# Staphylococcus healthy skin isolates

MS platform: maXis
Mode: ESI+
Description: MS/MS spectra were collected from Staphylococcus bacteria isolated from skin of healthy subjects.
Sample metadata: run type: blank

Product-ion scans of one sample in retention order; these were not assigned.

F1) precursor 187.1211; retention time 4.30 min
peak_mz	Height
153.0439	178
158.9743	105
163.1138	292
169.9966	154
170.1246	148
182.0170	138
184.0132	151
187.1236	1000

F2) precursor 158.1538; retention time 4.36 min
peak_mz	Height
102.0952	62
158.1543	1000

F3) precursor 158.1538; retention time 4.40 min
peak_mz	Height
102.0927	74
158.1555	1000

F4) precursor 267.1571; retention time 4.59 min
peak_mz	Height
132.1006	115
207.1460	205
211.0103	109
215.1932	117
249.1422	112
251.2046	187
254.2519	29
267.1605	1000

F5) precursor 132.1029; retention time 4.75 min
peak_mz	Height
86.0928	101
86.0993	128
109.0290	165
113.9644	96
125.0566	41
132.1037	1000

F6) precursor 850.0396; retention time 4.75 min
peak_mz	Height
328.9657	103
359.9538	88
451.9455	131
523.9431	106
655.9792	133
675.9972	225
807.9339	169
808.0048	1000
809.0105	124
850.0410	289

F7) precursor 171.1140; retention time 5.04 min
peak_mz	Height
84.9328	92
87.0435	195
98.1009	378
112.0829	339
158.1324	72
171.1159	1000

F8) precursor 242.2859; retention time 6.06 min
peak_mz	Height
97.0676	18
129.0627	38
242.2878	1000

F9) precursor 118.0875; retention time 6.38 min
peak_mz	Height
118.0888	1000

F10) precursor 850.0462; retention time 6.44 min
peak_mz	Height
212.9146	132
245.9391	133
247.9314	122
299.9277	203
308.9659	117
544.9719	122
563.9577	122
807.9880	1000
809.0066	294
850.0549	472

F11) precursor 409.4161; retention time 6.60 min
peak_mz	Height
123.1166	103
177.0532	74
270.2814	209
336.3038	93
351.1580	72
357.2899	81
360.2500	107
393.3936	87
407.2302	93
409.4161	1000

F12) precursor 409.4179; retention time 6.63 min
peak_mz	Height
121.0975	700
180.0616	960
211.0258	640
212.9534	360
213.1234	1000
267.1065	520
326.7107	360
377.3372	740
393.2739	960
407.2214	980

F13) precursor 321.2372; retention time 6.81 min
peak_mz	Height
151.1012	169
164.9077	74
187.9235	74
276.0662	190
303.1600	99
321.2350	1000

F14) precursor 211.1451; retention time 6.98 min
peak_mz	Height
151.0283	94
169.0816	56
211.1466	1000

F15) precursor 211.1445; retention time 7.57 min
peak_mz	Height
80.9477	108
129.0098	151
154.8558	77
208.2620	55
211.1468	1000

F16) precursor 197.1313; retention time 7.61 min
peak_mz	Height
80.9487	46
151.9518	84
169.1394	156
178.1116	62
197.1315	1000

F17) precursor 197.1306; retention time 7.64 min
peak_mz	Height
139.0827	1000
169.1277	531
170.8620	188

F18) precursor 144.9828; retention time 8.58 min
peak_mz	Height
121.9405	143
121.9669	1000
131.9382	123

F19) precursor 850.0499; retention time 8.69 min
peak_mz	Height
175.1326	82
248.9121	87
288.0028	79
299.9332	105
543.9603	82
583.8837	91
807.9196	214
807.9989	1000
809.0233	157
850.0488	448

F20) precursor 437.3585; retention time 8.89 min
peak_mz	Height
110.1020	109
149.0256	109
190.0869	83
229.1978	164
237.1277	91
242.8787	129
363.3812	88
395.1063	99
419.4073	78
437.3604	1000

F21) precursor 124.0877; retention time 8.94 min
peak_mz	Height
113.3218	19
124.0867	1000

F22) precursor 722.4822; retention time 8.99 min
peak_mz	Height
327.0759	268
383.1406	326
439.2041	490
495.2639	907
551.3282	643
552.3268	202
607.3954	501
608.4009	222
663.4541	1000
664.4657	492

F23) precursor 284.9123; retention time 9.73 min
peak_mz	Height
165.0669	237
202.8722	241
225.9728	229
228.9078	218
232.8645	248
238.8813	338
261.8940	1000
261.9967	278
263.8932	646
279.9156	466
